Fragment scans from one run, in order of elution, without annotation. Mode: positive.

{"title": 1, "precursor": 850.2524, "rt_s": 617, "msms": [[355.0707,100],[371.1020,37],[356.0708,32],[299.0615,30],[359.0295,26],[223.0641,23],[357.0688,20],[429.0893,19],[281.0521,13],[341.0206,13],[285.0094,13],[372.1027,11],[360.0283,11],[445.1203,10],[430.0929,8],[297.0830,8],[373.0952,8],[300.0640,7],[267.0002,7],[431.0839,6],[342.0215,5],[225.0449,5],[361.0273,5],[415.0368,5],[167.0548,5],[149.0459,4],[503.1035,4],[446.1192,3]]}

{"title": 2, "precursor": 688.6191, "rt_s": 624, "msms": [[688.6203,100],[685.4340,18],[647.3644,12],[686.4327,9],[648.3701,7],[685.5682,7],[184.0734,6],[686.6100,4],[262.2571,3],[264.2709,2],[686.5571,2],[549.4983,2],[685.3701,2],[209.0794,2],[649.3655,2],[642.6122,2],[674.6412,2]]}

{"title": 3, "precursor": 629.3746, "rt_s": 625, "msms": [[629.3721,100],[585.5354,12],[627.5321,11],[586.5340,8],[356.0721,5],[355.0705,4],[299.0632,3]]}

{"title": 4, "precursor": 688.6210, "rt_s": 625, "msms": [[688.6216,100],[685.4385,21],[686.6361,11],[686.4395,9],[184.0731,8],[686.5769,7],[262.2543,6],[647.3667,5],[685.5729,4],[264.2764,4],[282.2805,4],[618.5842,4],[674.6415,3],[654.6246,3],[185.0717,3],[655.6253,2]]}

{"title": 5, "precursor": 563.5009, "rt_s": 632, "msms": [[563.5009,100],[560.5200,7],[310.3119,6],[282.2797,5],[561.3910,4],[311.3170,2],[283.2825,2],[561.5242,2],[327.3317,2],[184.8884,2],[299.3052,2],[298.3486,2],[158.9675,1],[267.2664,1],[80.9468,1],[281.2949,1],[560.4676,1]]}

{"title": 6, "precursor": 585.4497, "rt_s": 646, "msms": [[585.4496,100],[529.3913,7],[530.3858,3],[583.3146,3],[195.0966,2],[283.2839,2]]}

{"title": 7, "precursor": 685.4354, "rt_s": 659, "msms": [[685.4351,100]]}

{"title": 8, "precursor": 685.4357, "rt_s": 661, "msms": [[685.4359,100]]}

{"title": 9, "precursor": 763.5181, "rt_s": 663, "msms": [[101.0713,100],[706.6381,14],[707.6354,13],[184.0737,11],[102.0732,7],[761.5589,7],[761.5233,5],[98.0708,5],[164.0076,4]]}

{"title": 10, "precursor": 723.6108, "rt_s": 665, "msms": [[685.4354,100],[723.6082,63],[686.4376,27],[687.4418,4],[551.3274,3],[495.2690,3],[721.4763,2]]}

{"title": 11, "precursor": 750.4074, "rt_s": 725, "msms": [[709.3807,100],[710.3846,52],[711.3807,51],[712.3835,21],[361.2754,6],[713.3863,3],[693.3508,3]]}

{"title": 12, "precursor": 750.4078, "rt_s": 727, "msms": [[709.3806,100],[711.3808,55],[710.3839,49],[712.3829,18],[361.2743,15],[363.2894,4],[392.2912,4],[362.2779,3],[693.3517,3],[713.3856,3],[307.3024,2]]}

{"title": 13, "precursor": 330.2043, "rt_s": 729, "msms": [[165.1139,100],[124.0882,61],[148.0869,26],[207.1248,24],[166.0974,15],[230.1408,13],[83.0609,11],[231.1244,7],[107.0608,6],[149.0700,5],[125.0722,5],[190.0981,4],[240.2680,4],[189.1137,3],[208.1297,2]]}

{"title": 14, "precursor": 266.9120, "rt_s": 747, "msms": [[131.0026,100],[149.0127,49],[177.0077,38],[167.0252,25],[112.9902,18],[110.0704,12],[154.9433,10],[156.8902,10],[154.9789,7],[164.9850,6],[195.0171,5]]}

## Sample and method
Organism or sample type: Homo sapiens
Mass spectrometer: maXis
Material: saliva
Extract: methanol
Time: time point 5
Data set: SEED - Saliva Metabolomics
Tags: SEED, Saliva
